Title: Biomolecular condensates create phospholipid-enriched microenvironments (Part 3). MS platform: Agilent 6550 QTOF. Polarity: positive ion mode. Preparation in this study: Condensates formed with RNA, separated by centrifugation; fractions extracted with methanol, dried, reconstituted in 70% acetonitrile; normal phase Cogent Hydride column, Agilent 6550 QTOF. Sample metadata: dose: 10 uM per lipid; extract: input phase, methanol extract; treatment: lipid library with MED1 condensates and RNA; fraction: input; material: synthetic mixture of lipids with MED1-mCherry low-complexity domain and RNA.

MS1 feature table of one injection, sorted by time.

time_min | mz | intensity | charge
2.16 | 922.010 | 9.6e3 | -
2.16 | 588.475 | 8.7e3 | -
2.16 | 255.126 | 8.3e3 | -
2.16 | 672.527 | 7.4e3 | -
2.18 | 461.363 | 1.3e4 | -
2.18 | 586.436 | 1.1e4 | -
2.18 | 166.159 | 9.3e3 | -
2.19 | 794.636 | 3.1e4 | -
2.19 | 934.640 | 1.8e4 | 1
2.19 | 341.197 | 1.5e4 | -
2.19 | 604.471 | 1.3e4 | -
2.19 | 389.973 | 1.3e4 | -
2.19 | 383.352 | 1.3e4 | -
2.19 | 425.337 | 1.1e4 | -
2.19 | 287.225 | 9.7e3 | -
2.19 | 425.361 | 7.4e3 | -
2.21 | 245.077 | 1.4e4 | -
2.21 | 285.134 | 1.3e4 | -
2.21 | 202.107 | 1.1e4 | -
2.21 | 660.514 | 1.0e4 | -
2.21 | 230.117 | 7.9e3 | -
2.21 | 599.410 | 6.9e3 | -
2.23 | 328.211 | 1.6e4 | -
2.23 | 176.092 | 8.3e3 | -
2.23 | 190.107 | 7.8e3 | -
2.23 | 395.388 | 7.3e3 | -
2.23 | 413.364 | 7.1e3 | -
2.24 | 158.082 | 1.8e4 | -
2.24 | 306.204 | 6.8e3 | -
2.26 | 100.075 | 1.8e4 | -
2.26 | 224.165 | 1.6e4 | -
2.28 | 412.282 | 1.1e4 | -
2.28 | 240.162 | 8.2e3 | -
2.29 | 580.442 | 1.4e4 | -
2.29 | 419.087 | 1.1e4 | -
2.29 | 259.189 | 8.5e3 | -
2.31 | 585.430 | 2.1e4 | -
2.31 | 417.962 | 1.3e4 | -
2.31 | 472.330 | 7.0e3 | -
2.33 | 313.234 | 1.7e4 | -
2.33 | 723.509 | 1.2e4 | -
2.33 | 318.086 | 1.1e4 | -
2.33 | 123.052 | 1.1e4 | -
2.33 | 745.587 | 8.1e3 | -
2.33 | 295.973 | 7.2e3 | -
2.33 | 352.255 | 7.1e3 | -
2.34 | 876.662 | 2.4e4 | 1
2.34 | 313.983 | 1.5e4 | -
2.34 | 288.181 | 1.5e4 | -
2.34 | 377.273 | 8.6e3 | -
2.34 | 307.260 | 7.1e3 | -
2.34 | 447.349 | 6.6e3 | -
2.36 | 153.041 | 3.0e4 | -
2.36 | 216.159 | 2.9e4 | -
2.36 | 241.180 | 1.9e4 | -
2.36 | 243.123 | 1.1e4 | -
2.38 | 550.628 | 1.6e4 | -
2.38 | 468.475 | 8.3e3 | -
2.38 | 290.919 | 7.6e3 | -
2.38 | 235.174 | 7.3e3 | -
2.39 | 245.139 | 1.4e4 | -
2.39 | 496.506 | 8.0e3 | -
2.39 | 259.192 | 7.6e3 | -
2.39 | 373.950 | 7.5e3 | -
2.39 | 268.015 | 7.4e3 | -
2.39 | 624.468 | 6.6e3 | -
2.41 | 538.444 | 2.4e4 | -
2.41 | 227.199 | 1.9e4 | -
2.41 | 267.190 | 1.3e4 | -
2.41 | 362.304 | 9.5e3 | -
2.42 | 512.504 | 2.0e4 | -
2.42 | 540.535 | 1.8e4 | -
2.42 | 508.545 | 1.6e4 | -
2.42 | 346.310 | 1.3e4 | -
2.42 | 559.520 | 1.0e4 | -
2.42 | 242.051 | 9.6e3 | -
2.42 | 402.409 | 9.5e3 | -
2.42 | 223.167 | 9.2e3 | -
2.42 | 35.058 | 9.1e3 | -
2.42 | 170.153 | 9.1e3 | -
2.42 | 330.265 | 8.6e3 | -
2.42 | 374.340 | 8.6e3 | -
2.42 | 440.446 | 7.8e3 | -
2.42 | 372.357 | 7.2e3 | -
2.44 | 519.488 | 3.1e4 | 1
2.44 | 517.473 | 3.0e4 | 1
2.44 | 480.513 | 2.4e4 | -
2.44 | 346.346 | 2.4e4 | -
2.44 | 545.504 | 2.2e4 | -
2.44 | 531.489 | 2.0e4 | -
2.44 | 547.519 | 1.7e4 | -
2.44 | 374.377 | 1.5e4 | -
2.44 | 156.954 | 9.2e3 | -
2.44 | 505.474 | 8.7e3 | -
2.44 | 363.361 | 7.7e3 | -
2.44 | 362.341 | 7.2e3 | -
2.44 | 398.365 | 6.5e3 | -
2.46 | 503.458 | 2.3e4 | -
2.46 | 318.279 | 2.0e4 | -
2.46 | 292.264 | 1.7e4 | -
